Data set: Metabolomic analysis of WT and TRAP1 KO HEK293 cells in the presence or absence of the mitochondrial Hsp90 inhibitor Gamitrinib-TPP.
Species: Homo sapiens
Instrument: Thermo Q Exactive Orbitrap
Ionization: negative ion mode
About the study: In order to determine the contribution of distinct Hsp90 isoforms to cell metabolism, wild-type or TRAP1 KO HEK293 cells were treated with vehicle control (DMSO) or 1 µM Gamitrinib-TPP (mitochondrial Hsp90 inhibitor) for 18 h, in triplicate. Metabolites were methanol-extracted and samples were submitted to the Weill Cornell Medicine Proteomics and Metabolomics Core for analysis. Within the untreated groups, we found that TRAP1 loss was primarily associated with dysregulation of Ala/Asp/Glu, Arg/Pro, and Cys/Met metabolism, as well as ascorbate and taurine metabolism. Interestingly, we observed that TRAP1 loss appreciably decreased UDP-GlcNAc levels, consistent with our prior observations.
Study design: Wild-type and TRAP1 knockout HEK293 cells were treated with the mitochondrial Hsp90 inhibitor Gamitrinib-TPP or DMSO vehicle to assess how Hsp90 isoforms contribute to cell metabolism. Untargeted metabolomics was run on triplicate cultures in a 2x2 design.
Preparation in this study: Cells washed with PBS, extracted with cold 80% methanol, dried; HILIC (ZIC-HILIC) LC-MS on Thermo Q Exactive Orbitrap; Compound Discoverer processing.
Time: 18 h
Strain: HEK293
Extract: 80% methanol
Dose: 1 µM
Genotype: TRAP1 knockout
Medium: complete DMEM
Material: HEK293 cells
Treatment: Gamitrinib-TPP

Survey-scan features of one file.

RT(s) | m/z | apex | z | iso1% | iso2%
730 | 175.025 | 1.0e5 | - | - | -
730 | 292.946 | 9.8e4 | - | - | -
730 | 310.902 | 9.2e4 | - | - | -
730 | 204.971 | 6.7e4 | - | - | -
730 | 328.985 | 5.9e4 | - | - | -
730 | 387.026 | 5.6e4 | - | - | -
730 | 238.994 | 5.1e4 | - | - | -
730 | 265.083 | 4.7e4 | - | - | -
730 | 292.892 | 4.6e4 | - | - | -
730 | 262.955 | 3.7e4 | - | - | -
730 | 282.958 | 3.7e4 | - | - | -
730 | 234.922 | 3.5e4 | - | - | -
730 | 328.925 | 2.7e4 | - | - | -
731 | 156.030 | 2.6e5 | - | - | -
731 | 181.009 | 1.4e5 | - | - | -
731 | 263.012 | 1.1e5 | - | - | -
731 | 254.961 | 1.1e5 | - | - | -
731 | 258.038 | 6.5e4 | - | - | -
731 | 233.924 | 5.5e4 | - | - | -
731 | 299.006 | 4.2e4 | - | - | -
731 | 202.026 | 3.8e4 | - | - | -
731 | 162.023 | 3.3e4 | - | - | -
731 | 418.902 | 3.2e4 | - | - | -
733 | 246.981 | 1.4e5 | - | - | -
733 | 135.045 | 1.2e5 | - | - | -
733 | 147.020 | 9.1e4 | - | - | -
733 | 406.902 | 6.2e4 | - | - | -
733 | 234.976 | 5.9e4 | - | - | -
733 | 345.016 | 4.9e4 | - | - | -
733 | 274.105 | 4.8e4 | - | - | -
733 | 336.964 | 4.7e4 | - | - | -
733 | 275.125 | 4.2e4 | - | - | -
733 | 164.036 | 3.7e4 | - | - | -
733 | 258.921 | 3.4e4 | - | - | -
733 | 214.969 | 3.0e4 | - | - | -
733 | 356.995 | 2.9e4 | - | - | -
733 | 162.031 | 2.6e4 | - | - | -
734 | 253.010 | 8.4e4 | - | - | -
734 | 142.996 | 4.5e4 | - | - | -
734 | 136.007 | 3.3e4 | - | - | -
734 | 335.012 | 2.7e4 | - | - | -
735 | 442.032 | 4.3e4 | - | - | -
737 | 425.984 | 1.5e5 | - | - | -
737 | 135.045 | 1.3e5 | - | - | -
737 | 348.006 | 1.1e5 | - | - | -
737 | 360.029 | 1.1e5 | - | - | -
737 | 336.899 | 7.6e4 | - | - | -
737 | 142.026 | 3.7e4 | - | - | -
737 | 340.924 | 3.3e4 | - | - | -
737 | 80.975 | 3.1e4 | - | - | -
737 | 503.961 | 3.0e4 | - | - | -
737 | 156.013 | 2.4e4 | - | - | -
738 | 196.023 | 1.9e5 | - | - | -
738 | 294.000 | 8.8e4 | - | - | -
738 | 415.035 | 5.7e4 | - | - | -
738 | 253.982 | 4.7e4 | - | - | -
738 | 93.029 | 3.6e4 | - | - | -
738 | 144.981 | 2.7e4 | - | - | -
738 | 166.051 | 2.4e4 | - | - | -
739 | 371.071 | 2.6e5 | - | - | -
739 | 173.979 | 2.1e5 | - | - | -
739 | 182.989 | 1.3e5 | - | - | -
739 | 207.044 | 1.1e5 | - | - | -
739 | 231.999 | 7.0e4 | - | - | -
739 | 393.053 | 6.9e4 | - | - | -
739 | 325.045 | 5.3e4 | - | - | -
739 | 171.041 | 5.2e4 | - | - | -
739 | 451.023 | 5.1e4 | - | - | -
739 | 237.055 | 5.0e4 | - | - | -
739 | 440.072 | 4.2e4 | - | - | -
739 | 139.040 | 3.9e4 | - | - | -
739 | 166.054 | 3.3e4 | - | - | -
739 | 155.021 | 2.8e4 | - | - | -
739 | 111.045 | 2.6e4 | - | - | -
739 | 130.040 | 2.5e4 | - | - | -
739 | 70.030 | 2.4e4 | - | - | -
741 | 253.050 | 1.6e5 | - | - | -
741 | 315.981 | 6.8e4 | - | - | -
741 | 273.966 | 6.2e4 | - | - | -
741 | 418.090 | 5.8e4 | - | - | -
741 | 309.988 | 4.4e4 | - | - | -
741 | 196.073 | 3.6e4 | - | - | -
741 | 185.057 | 3.2e4 | - | - | -
741 | 138.988 | 3.2e4 | - | - | -
741 | 143.010 | 2.5e4 | - | - | -
742 | 221.025 | 1.8e5 | - | - | -
742 | 140.012 | 9.2e4 | - | - | -
742 | 164.072 | 6.6e4 | - | - | -
742 | 429.040 | 5.7e4 | - | - | -
742 | 103.015 | 5.4e4 | - | - | -
742 | 180.990 | 2.6e4 | - | - | -
742 | 259.017 | 2.5e4 | - | - | -
743 | 243.042 | 2.6e5 | - | - | -
743 | 407.059 | 1.7e5 | - | - | -
743 | 71.014 | 1.1e5 | - | - | -
743 | 346.055 | 8.8e4 | - | - | -
743 | 476.060 | 6.5e4 | - | - | -
743 | 256.992 | 5.5e4 | - | - | -
743 | 640.081 | 5.0e4 | - | - | -
743 | 153.947 | 3.4e4 | - | - | -
